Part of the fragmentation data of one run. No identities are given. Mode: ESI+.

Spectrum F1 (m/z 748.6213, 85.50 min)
183.975 ... 100
364.374 ... 9
385.351 ... 2
407.346 ... 4
510.549 ... 4
519.161 ... 1
521.329 ... 1
538.353 ... 2
602.675 ... 2
605.565 ... 2
607.703 ... 6
615.753 ... 2
625.652 ... 3
661.784 ... 2
662.843 ... 1
663.851 ... 3
667.105 ... 2
674.844 ... 3
686.631 ... 3
688.564 ... 6
689.489 ... 2
690.461 ... 4
691.215 ... 2
704.689 ... 2
705.550 ... 2
730.715 ... 14
731.575 ... 5
732.539 ... 1

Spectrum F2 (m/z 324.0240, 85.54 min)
179.027 ... 1
222.977 ... 19
264.003 ... 43
264.987 ... 100

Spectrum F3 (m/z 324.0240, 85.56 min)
139.153 ... 5
152.097 ... 4
169.192 ... 4
178.157 ... 11
179.002 ... 20
180.026 ... 16
184.835 ... 4
197.211 ... 3
227.221 ... 7
233.039 ... 3
235.214 ... 3
242.075 ... 4
260.969 ... 5
263.073 ... 7
264.073 ... 100
264.989 ... 59
266.081 ... 17
267.318 ... 5
268.238 ... 7
278.237 ... 5
280.230 ... 11
282.100 ... 10
282.999 ... 5
289.302 ... 7
296.178 ... 7
305.265 ... 29
306.336 ... 68
307.267 ... 13

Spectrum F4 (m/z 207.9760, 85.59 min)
145.918 ... 1
148.111 ... 1
165.909 ... 1
166.085 ... 3
169.034 ... 1
186.115 ... 1
190.123 ... 1
190.158 ... 2
192.238 ... 1
207.976 ... 100

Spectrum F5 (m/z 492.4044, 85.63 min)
141.157 ... 8
195.102 ... 8
248.739 ... 10
323.199 ... 7
325.321 ... 10
334.234 ... 12
336.270 ... 9
355.245 ... 9
389.353 ... 13
407.234 ... 16
408.069 ... 14
411.292 ... 7
418.483 ... 18
420.946 ... 10
430.293 ... 10
432.418 ... 17
433.193 ... 25
434.468 ... 58
435.253 ... 10
437.254 ... 11
447.444 ... 100
448.292 ... 7
449.162 ... 12
450.263 ... 15
451.385 ... 7
474.416 ... 87
475.440 ... 60
483.854 ... 9

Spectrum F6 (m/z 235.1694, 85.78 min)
118.049 ... 100
132.131 ... 3
144.919 ... 1
151.091 ... 2
175.116 ... 4
177.209 ... 2
193.100 ... 15
207.214 ... 2
217.158 ... 18
218.147 ... 6

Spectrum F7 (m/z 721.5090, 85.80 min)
184.045 ... 58
184.996 ... 12
399.951 ... 14
415.101 ... 11
465.499 ... 15
471.257 ... 13
535.566 ... 12
551.519 ... 12
554.339 ... 13
559.668 ... 13
577.339 ... 12
595.517 ... 36
597.923 ... 27
598.846 ... 12
605.948 ... 13
633.643 ... 16
636.974 ... 11
649.978 ... 10
661.555 ... 96
662.837 ... 29
663.670 ... 35
672.507 ... 13
689.487 ... 15
702.800 ... 26
703.635 ... 100
704.498 ... 56
705.763 ... 13
712.335 ... 15

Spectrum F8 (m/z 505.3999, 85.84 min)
209.103 ... 5
221.150 ... 6
299.134 ... 5
325.304 ... 5
343.343 ... 6
378.295 ... 5
403.336 ... 5
407.734 ... 7
415.672 ... 5
417.451 ... 18
419.789 ... 12
423.836 ... 5
432.505 ... 8
442.378 ... 8
444.404 ... 7
445.410 ... 26
447.266 ... 25
448.228 ... 5
459.524 ... 11
461.397 ... 8
462.285 ... 5
469.352 ... 18
470.088 ... 4
477.726 ... 7
487.521 ... 100
488.521 ... 24
489.518 ... 12
497.386 ... 16

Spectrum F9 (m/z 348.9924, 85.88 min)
83.099 ... 6
89.072 ... 5
133.145 ... 8
135.049 ... 13
137.049 ... 10
181.002 ... 9
195.120 ... 50
205.107 ... 7
206.141 ... 6
207.263 ... 15
216.915 ... 6
219.132 ... 7
235.056 ... 14
246.182 ... 7
247.032 ... 10
261.165 ... 9
275.100 ... 10
289.164 ... 49
291.192 ... 29
302.320 ... 6
303.311 ... 33
304.966 ... 42
307.304 ... 33
322.358 ... 19
331.287 ... 100
332.256 ... 26
340.755 ... 33
342.419 ... 7

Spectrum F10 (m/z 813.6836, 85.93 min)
183.967 ... 100
185.000 ... 3
573.599 ... 3
585.825 ... 2
630.823 ... 2
651.741 ... 2
657.697 ... 2
659.608 ... 1
662.451 ... 3
667.731 ... 3
687.579 ... 2
689.728 ... 4
690.611 ... 1
703.625 ... 2
711.196 ... 2
716.815 ... 2
729.036 ... 6
745.185 ... 1
751.803 ... 2
753.359 ... 5
754.417 ... 18
755.467 ... 5
756.295 ... 4
772.698 ... 2
777.533 ... 2
789.792 ... 1
795.856 ... 31
796.838 ... 4

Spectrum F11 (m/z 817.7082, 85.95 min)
183.986 ... 100
184.979 ... 19
185.978 ... 13
186.774 ... 2
353.349 ... 1
363.213 ... 2
511.076 ... 2
545.192 ... 2
571.590 ... 2
581.865 ... 2
589.536 ... 1
670.517 ... 1
686.704 ... 5
687.582 ... 3
701.337 ... 1
702.849 ... 2
729.881 ... 2
731.617 ... 2
735.291 ... 2
743.918 ... 2
755.603 ... 3
757.681 ... 7
758.650 ... 9
759.581 ... 2
760.523 ... 3
775.004 ... 3
799.742 ... 45
800.748 ... 4

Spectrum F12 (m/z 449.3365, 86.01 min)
85.105 ... 20
86.053 ... 23
99.067 ... 10
141.102 ... 49
142.094 ... 46
143.154 ... 10
150.959 ... 7
179.004 ... 11
285.283 ... 7
289.288 ... 10
290.169 ... 62
291.219 ... 66
308.308 ... 17
309.234 ... 14
313.229 ... 7
334.269 ... 8
365.028 ... 7
385.780 ... 7
389.238 ... 31
390.121 ... 7
391.186 ... 33
392.363 ... 10
393.257 ... 9
413.393 ... 19
431.356 ... 100
432.317 ... 12
433.354 ... 7
440.873 ... 13

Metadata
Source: Homo sapiens
Mass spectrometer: LTQ Orbitrap Velos
Preparation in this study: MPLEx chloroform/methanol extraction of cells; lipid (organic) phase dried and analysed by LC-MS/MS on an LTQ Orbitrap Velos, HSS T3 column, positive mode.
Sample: treatment: mock infection (no virus); material: primary lung fibroblasts; method: lipidomics LC-MS/MS, positive mode, HSS T3, LTQ Orbitrap Velos; time: 24 h
Project: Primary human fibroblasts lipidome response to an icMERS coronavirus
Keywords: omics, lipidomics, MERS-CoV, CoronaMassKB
